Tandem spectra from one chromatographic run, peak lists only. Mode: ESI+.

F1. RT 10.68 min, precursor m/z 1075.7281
1075.7266 100
1073.7460 40
1073.2513 22
87.0451 9
1072.2767 5
989.6868 5
1024.6849 5
1053.2334 4
203.1245 4
337.1014 4
117.0899 4
475.2880 4
1054.2092 4
904.6371 3
437.2376 3
244.0308 3
1052.7078 3
407.1495 3
785.5111 3
860.9732 3
997.6730 3
115.0657 3
1030.4227 3
1071.7930 3
255.1555 3
702.4370 3
894.6563 3
1073.1559 3
361.2171 2
1065.3254 2
1074.0905 2
424.9432 2
472.9611 2
979.9715 2

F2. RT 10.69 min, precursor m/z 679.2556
365.1382 100
337.1045 52
677.4112 34
366.1412 21
338.1107 12
663.4481 5
675.4725 4
675.9507 4

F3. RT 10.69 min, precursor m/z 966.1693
966.1652 100
963.6723 35
964.1821 25
963.1993 21
921.6165 21
962.6636 18
942.6566 18
861.9334 16
963.5018 16
931.1245 15
961.6428 14
386.7664 13
681.4035 13
860.2542 11
940.4977 11
654.8842 10
861.5936 10
862.2605 10
455.1771 10
601.3820 10
857.5568 10
961.9597 10
384.0646 9
829.0620 9
880.8282 9
611.5635 9
760.6851 9
957.3967 9
295.1471 9
931.0920 9
215.1746 8
430.9211 8
529.3368 8
915.3051 8
925.2920 8
681.5087 8

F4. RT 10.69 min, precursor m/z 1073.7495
87.0439 100
1073.7518 96
1052.7216 73
1053.7205 44
1053.2106 40
345.2355 34
258.1660 33
861.2724 25
682.6751 22
621.0549 21
1070.8201 21
1068.5105 20
918.2166 20
1071.7872 19
937.6591 18
764.0091 17
963.6593 17
1011.8130 17
705.4268 17
417.2611 16
1071.1851 16
381.1831 16
515.8483 16
900.6196 16
939.5032 16
939.6201 16
971.6980 16
1030.7120 15
1069.6942 15
573.8986 14
632.3005 14
736.9109 14
1024.2051 14

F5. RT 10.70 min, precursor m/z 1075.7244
1075.7185 100
1073.7385 37
1073.2385 22
1072.2551 8
1071.7751 7
87.0430 7
1053.2278 6
1052.7052 6
1053.2576 5
203.1262 5
1048.2296 5
226.9486 4
1073.8416 4
255.1646 4
435.2973 3
879.9288 3
725.1835 3
725.4719 3
926.2879 3
1054.2810 3
1073.5574 3
964.5991 3
81.0299 3
823.5285 3
966.1827 3
1073.0249 3
176.9961 3
337.1030 3
87.0258 3
119.0126 3
752.9996 3
765.4848 3
942.9082 3
523.2864 3
663.3149 3

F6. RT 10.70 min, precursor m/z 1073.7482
1073.7418 100
87.0435 98
203.1264 44
313.1986 30
81.0292 30
793.5074 25
1053.7274 25
1031.9392 23
191.1122 23
1069.7352 22
99.0837 21
844.8259 20
468.9904 19
573.0297 19
1053.2220 19
256.9910 18
283.0941 16
587.1757 16
922.5928 16
1070.7761 16
327.7476 15
1048.7235 15
742.4954 15
1055.1440 15
175.1248 14
323.0517 14
443.1976 14
747.5031 14
934.9495 14
949.6477 14
972.1902 14
981.1605 14
1062.9071 14
1066.5580 14
1070.0377 14
1023.1235 13

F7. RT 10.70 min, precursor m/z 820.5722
818.5721 100
816.5556 85
817.5572 68
87.0461 61
373.2355 61
287.1834 59
818.2532 59
99.0797 50
817.0533 50
806.2069 50
803.2239 46
273.1904 40
806.5289 38
807.5598 37
817.6554 37
818.4193 37
755.4572 36
786.8734 35
97.0730 34
667.8864 33

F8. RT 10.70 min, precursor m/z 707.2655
365.1338 100
366.1408 26
705.4434 23
87.0443 15
704.9698 11
337.1026 10
267.1740 10
447.2920 9
705.1625 9
704.8546 8
175.1308 8
244.1609 8
117.0894 8
704.4739 8
380.2486 8
81.0314 7
554.8745 7
409.2655 6
438.2901 6
621.4131 6
622.4211 6
360.7490 6
703.4659 6
367.1460 5
704.1383 5
233.1718 5
313.1987 5
390.2419 5
505.3417 5
336.9673 5

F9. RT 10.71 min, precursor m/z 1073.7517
1073.7485 100
87.0432 42
1070.7703 27
1053.7136 21
417.2479 17
1071.2559 15
1053.2239 14
920.8263 12
1070.7047 12
1072.2031 11
1071.7502 11
1055.7083 10
338.1096 10
649.3844 10
1053.7781 10
1070.1774 10
200.1245 10
1069.6373 10
404.3516 9
1026.8665 9
1072.0846 9
872.4619 8
81.0292 8
428.2935 8
270.6971 8
308.2453 8
1052.7212 8
162.9942 8
589.8632 8
851.9113 8
1024.6840 8
669.9437 7
865.2940 7
1025.1820 7
1047.2717 7
633.3715 7

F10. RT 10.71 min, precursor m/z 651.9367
337.1035 100
338.1063 16
651.9410 11
648.4260 5

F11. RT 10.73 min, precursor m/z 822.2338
822.2280 100
820.2327 69
820.5570 34
819.8980 29
818.5799 17
806.8879 15
802.8922 13
756.9791 13
803.2277 12
226.9506 11
819.6090 10
818.9181 9
164.9208 9
87.0429 9
685.4458 9
353.2525 8
496.3262 8
820.6455 8
803.5293 7
81.0291 7
399.3070 7
226.9745 7
766.6122 7
819.3029 7
510.3288 7
481.3020 6
707.1631 6
801.1866 6

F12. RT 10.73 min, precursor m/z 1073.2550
1052.7177 100
1053.2253 84
87.0441 77
1070.7836 61
1069.6730 58
200.1214 57
1053.7290 57
899.9830 51
157.1248 44
429.2724 44
1054.2220 43
679.4703 41
1060.0356 41
1051.1982 40
185.9879 38
1071.2703 38
480.7931 37
1055.6292 37
229.1439 36
351.7450 36
734.1075 36
358.7105 35
382.9105 35
729.4868 35
959.9666 33
979.5430 33
830.2009 32
990.1861 32
1071.5630 32
649.4197 31
932.1576 31
310.9630 30
337.9859 30
566.3728 30
808.7997 30

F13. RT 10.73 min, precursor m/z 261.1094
90.9779 100
132.9878 53
165.1304 51
228.9013 41
193.0935 37
220.1638 37
259.2393 35

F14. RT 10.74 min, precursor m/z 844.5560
841.5737 100
117.0932 52
841.2407 50
842.5744 48
821.5691 46
841.0837 46
840.9012 45
842.0997 45
244.1655 42
842.2516 41
842.6249 37
841.9250 36
842.3017 35
820.5501 30
822.5615 29
366.1361 28
835.5770 28
821.8857 27
803.2267 26
303.9742 24
841.6362 24
821.0560 23
375.7527 23
725.4901 23
726.5041 22
840.1712 22
840.6232 22
293.2002 22
801.4646 22
365.1379 21
821.4917 21
232.9151 20
429.2742 20
773.0445 19
787.5386 19
842.1727 19

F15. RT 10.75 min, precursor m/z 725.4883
725.4933 100
723.5044 23
685.4375 21
723.8386 17
723.1710 13
87.0452 9
686.4416 9
81.0300 8
203.1312 4
186.1244 3
707.4575 3
722.1987 3
722.5040 3
99.0806 3
316.2050 3
258.1707 3
475.2945 3
687.4411 3
706.1387 3

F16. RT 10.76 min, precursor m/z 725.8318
725.8290 100
685.4350 22
87.0442 19
723.4999 19
723.1556 16
723.8384 16
724.1758 10
686.4396 6
81.0300 5
99.0800 5
267.1737 4
706.8215 4
325.2213 4
706.4882 4
687.4456 4
117.0922 4
200.1229 4
315.2060 3
467.3044 3
273.1926 3
319.2108 3
203.1266 3
707.4382 3
718.1774 3
344.9062 3

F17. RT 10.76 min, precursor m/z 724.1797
685.4348 100
724.1810 56
87.0442 51
117.0907 26
203.1285 20
175.1330 20
722.1811 20
371.2476 19
721.5036 19
686.4591 18
305.8747 16
721.8422 14
101.0958 14
718.1691 14
233.1729 13
720.4776 13
389.2537 13
200.1211 13
235.1628 12
337.0956 11

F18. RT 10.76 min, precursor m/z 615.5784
615.5844 100
612.4165 24
611.8922 23
612.3867 23
573.3674 16
612.9520 13
365.1340 13
206.1363 10
613.4070 9
204.9970 8
261.1660 8
612.2742 7
613.4492 7
276.8310 7
352.7968 7
613.0734 7
101.0724 6
123.0504 6
447.2877 6
470.3354 6
613.3224 5
613.6552 5
595.4833 5
613.9227 5
89.0593 5
147.0004 5
435.3036 5
597.4722 5
175.1303 5
386.2203 5
312.9055 5

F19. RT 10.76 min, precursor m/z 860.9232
860.9304 100
859.2759 18
554.3745 8
117.0924 7
525.3584 6
853.5967 5
175.1309 5
496.3327 4
525.8517 3
496.8304 3
795.5480 3
857.5992 3
467.3126 3
671.4579 3
857.9562 3
796.5593 3
619.4100 3
670.4489 3
859.2036 3
380.7506 3
115.0731 3
389.2497 3
738.5047 3
215.1435 3
641.4295 2
447.2919 2
313.1906 2
554.8710 2
857.2531 2
331.2184 2
101.0985 2
803.5812 2

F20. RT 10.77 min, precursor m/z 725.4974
725.4948 100
685.4393 19
723.5045 19
723.8314 16
723.1660 13
686.4423 10
117.0920 9
87.0430 8
99.0806 4
722.1847 4
722.5238 4
200.1250 3
233.1712 3
81.0309 3
203.1288 3
229.1458 3
186.1277 3
316.2097 3
723.4144 3
175.1346 3
244.1650 3
135.1006 2

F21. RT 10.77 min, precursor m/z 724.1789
685.4367 100
724.1876 39
87.0444 31
721.4998 30
686.4360 22
200.1219 17
175.1368 15
244.1691 13
721.5838 12
273.1865 11
679.4592 11
563.3849 10
720.8137 10
203.1316 9
487.3135 9
287.1860 9
371.2559 9
721.0085 9
337.0986 9

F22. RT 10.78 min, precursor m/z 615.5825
615.5844 100
612.4100 12
613.3357 7
613.4175 7
611.8949 6
612.9181 5
337.1052 5
515.3139 4
90.9784 4
611.9277 4
582.3840 4
416.8977 4
537.3057 4
264.0017 4
163.0003 3
184.9936 3
612.1588 3
545.0088 3
307.1404 3
350.1686 3
418.2623 3
574.3426 3
273.0146 3
613.0936 3
226.9499 3
383.2020 3
424.0941 3
261.1121 3
388.9879 3
573.3588 3
123.0474 3
203.1160 3
309.2935 3
578.3265 3
87.0354 2
588.9031 2

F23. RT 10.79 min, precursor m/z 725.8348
725.8334 100
685.4376 22
723.4982 18
723.8376 15
723.1600 12
724.1789 12
686.4464 10
87.0443 7
175.1340 6
200.1237 6
233.1757 5
325.2218 4
447.2928 4
99.0803 4
267.1829 3
101.0940 3
186.1245 3
302.2114 3
229.1419 3
438.2975 3
337.1032 3
81.0313 3
276.8513 3
723.5670 3
316.2099 3
247.8305 2

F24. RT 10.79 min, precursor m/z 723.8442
685.4345 100
723.8408 59
87.0446 58
686.4432 33
117.0905 31
175.1334 30
233.1727 27
417.2503 26
679.4579 25
467.3051 24
496.3411 23
722.1981 22
99.0802 22
721.4865 21
364.2475 19
389.2574 18
703.4916 18
81.0295 16
363.9142 16
313.1984 15
687.4388 15
563.3726 15
267.1763 14

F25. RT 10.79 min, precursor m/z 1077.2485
1075.7277 100
1077.2472 59
1074.2467 15
1073.7668 13
1073.2611 12
1074.7709 11
1052.7450 7
1075.2495 6
1013.0638 5
1053.2433 5
1053.7316 5
203.1229 4
233.1743 4
1075.5665 4
1068.9104 4
206.1414 4
998.5613 3
475.2965 3
1073.5962 3
1073.6759 3
873.5540 3
899.6186 3
333.2065 3
806.5994 3
912.6811 3

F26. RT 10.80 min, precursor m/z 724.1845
685.4411 100
87.0429 48
724.1865 44
686.4461 29
117.0906 28
721.8406 23
215.1493 22
81.0306 19
721.5094 18
525.3531 15
313.2023 15
447.2924 15
157.1222 14
545.3581 14
722.2005 13
563.3838 12
389.2512 11
722.5049 11
305.8700 11

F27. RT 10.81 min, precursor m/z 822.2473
820.5684 100
820.2455 78
819.9150 46
200.1224 18
818.5699 17
798.1884 14
87.0448 14
233.1746 13
383.2621 13
462.7668 13
820.0661 12
99.0796 12
803.2101 12
819.6091 12
819.7070 12
371.2368 12
337.1006 11
615.5929 11
186.1280 11
802.8832 11
164.9324 10
97.0671 10
276.8411 10
796.3732 10
786.0205 9
627.0061 9
646.4399 9
732.5259 9
782.3099 9
787.8873 9
814.1108 9

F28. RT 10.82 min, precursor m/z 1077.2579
1077.2441 100
1075.7311 63
1074.2810 26
1073.7522 17
1073.2361 10
1074.7734 9
1075.2855 8
1053.2349 8
1049.6489 7
175.1344 6
1053.7339 6
802.8901 5
894.6687 5
533.3276 5
952.8105 5
120.9874 5
796.5605 5
1074.9528 5
1023.0243 4
1025.1686 4
466.8911 4
1045.3655 4
1073.1177 4
729.2402 4
1003.6987 4
1055.4102 4
676.0450 4
751.2515 4
1047.7012 4
1054.9980 4
887.6234 4
1057.2488 4
1072.1335 4
613.9183 4
639.4693 4
505.3176 3

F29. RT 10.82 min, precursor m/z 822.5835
820.9264 100
820.2408 50
820.2990 36
819.9065 33
820.5026 30
820.6040 28
820.5516 28
525.3637 27
525.8442 25
767.9143 25
101.0936 22
175.1389 22
785.5225 22
819.6099 22
818.8525 21
818.5684 21
341.1845 20
753.5141 20
820.3907 20
818.9081 19
284.8834 19
496.3272 18
708.4547 18
710.8241 18
806.5512 18
215.1587 17
506.3490 17
791.2397 17
808.3094 17
323.1677 17
766.3228 17
803.2268 16
615.4133 16
802.5314 16

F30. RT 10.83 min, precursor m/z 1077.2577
1077.2491 100
1075.7297 35
1074.2632 18
1074.7709 10
1073.7551 9
1075.2734 9
1053.7134 6
1074.0619 5
87.0458 4
1073.2328 4
1052.7195 4
1073.3141 4
939.6697 4
1074.6702 4
331.2140 3
970.6689 3
117.0930 3
422.7596 3
1053.2217 3
226.9520 3
524.3400 3
900.6970 3
1030.9603 3
157.1240 3
119.0785 2
803.5475 2
1075.6169 2
894.6209 2
1069.3442 2
1074.8842 2
215.1494 2
380.9333 2
589.3619 2
900.3228 2
974.1613 2
976.4581 2

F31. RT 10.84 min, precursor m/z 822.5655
822.5623 100
820.9211 53
820.5579 40
820.2355 29
821.0544 25
200.1218 20
819.8988 19
725.4879 13
818.8909 12
514.3535 10
409.2654 9
798.1836 9
337.1043 9
555.3773 8
197.1184 8
99.0833 7
495.9746 7
820.8265 7
821.0048 7
255.1602 7
158.9621 7
685.4331 7
368.7059 6
451.3218 6
622.4330 6
702.1843 6
563.3824 6
662.3683 6
674.4301 6
777.1553 6

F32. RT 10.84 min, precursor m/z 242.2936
85.1025 100
186.1413 38
106.9485 23
175.0290 22
107.9689 18

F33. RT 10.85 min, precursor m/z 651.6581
337.1057 100
338.1093 24
339.1136 7
648.4473 7
649.4133 4
648.7790 3

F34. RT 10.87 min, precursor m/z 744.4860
725.4957 100
725.8315 86
742.8483 40
742.5112 39
741.4960 36
203.1306 36
87.0432 35
724.8167 34
164.9182 31
90.9759 30
726.9447 28
726.1912 26
157.1239 24
337.1049 24
701.4892 24
291.2167 23
507.3388 23
338.2393 21
741.4337 21
226.9438 21
630.3629 21
288.1484 20
632.9129 20
725.5638 19
200.1086 19
294.9918 19
742.9781 19

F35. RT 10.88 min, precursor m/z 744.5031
744.4979 100
725.5022 42
87.0453 34
742.5065 30
741.4969 19
726.4998 18
365.1387 18
164.9202 16
726.1796 14
117.0884 14
725.8348 13
724.8121 12
742.8595 12
101.0686 11
200.1237 11
701.4813 11
337.1056 11
741.1785 11
366.1352 11
229.1384 10
609.4825 10
742.0006 10
203.1332 10
359.1780 9
610.4839 9
630.0471 9
661.4572 8

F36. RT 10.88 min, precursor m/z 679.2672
365.1358 100
337.1060 47
677.4082 28
366.1382 21
338.1068 10
90.9773 5
367.1419 5
365.0740 4
675.4512 3
573.3634 3
607.4072 3

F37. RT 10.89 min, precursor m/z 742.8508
739.5043 100
742.8463 85
87.0451 76
164.9236 67
327.2333 67
740.5010 57
739.2462 54
741.1988 51
609.4808 45
740.5645 42
740.8489 39
740.1542 37
740.0181 36
425.1663 35
739.0007 34
559.3506 32
264.1725 27
429.2814 27
702.5865 27
725.8354 27
177.1160 27
200.1140 27
337.1013 27
340.2196 26
724.8167 26
738.6693 26
738.9540 26
438.2862 25

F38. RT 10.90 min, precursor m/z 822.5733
822.5665 100
820.5833 35
820.9123 27
821.0532 15
819.8900 15
820.2388 15
158.9622 11
313.1962 11
615.5660 11
583.3907 10
818.9207 9
820.5052 8
785.5192 8
496.3367 8
819.0325 8
115.0766 7
363.9157 7
370.2501 7
819.0826 6
226.9577 6
461.0996 6
818.5637 6
325.2249 6
814.9709 6
213.1149 6
258.1862 6
763.0219 6
820.3464 6
197.1167 5
819.2689 5
157.1094 5
389.2507 5
781.8944 5
806.8887 5
819.1521 5

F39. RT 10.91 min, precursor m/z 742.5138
87.0448 100
739.0204 53
568.3648 48
739.2567 48
203.1251 46
164.9224 45
739.7628 44
327.2280 41
81.0325 38
597.3915 38
609.4870 38
232.9048 34
255.1608 34
739.9897 34
725.8517 32
567.3897 31
264.1839 29
739.4889 29
739.8455 29
740.7284 29
472.8998 28
602.4103 28
316.2091 28
705.7523 28
117.0882 26
429.1987 26
142.9373 25
257.1627 24

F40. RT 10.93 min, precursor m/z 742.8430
742.8522 100
87.0448 77
739.5120 38
609.4831 32
164.9216 31
423.2581 31
232.9047 31
740.8572 31
739.7421 29
739.4777 28
337.1151 23
675.2950 23
741.1440 23
725.8246 23
313.1949 22
258.1600 21
740.2135 21
325.2002 20
740.1815 19
741.1901 19
740.5163 18
233.1749 17
581.6052 17
732.3831 17
162.9998 16
226.9518 16
365.1444 16
327.2417 15

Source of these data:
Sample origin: Homo sapiens
MS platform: maXis
Study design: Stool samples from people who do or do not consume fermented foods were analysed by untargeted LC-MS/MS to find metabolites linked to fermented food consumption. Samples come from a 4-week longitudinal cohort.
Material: feces
Dataset: Danone fermentation study
Repository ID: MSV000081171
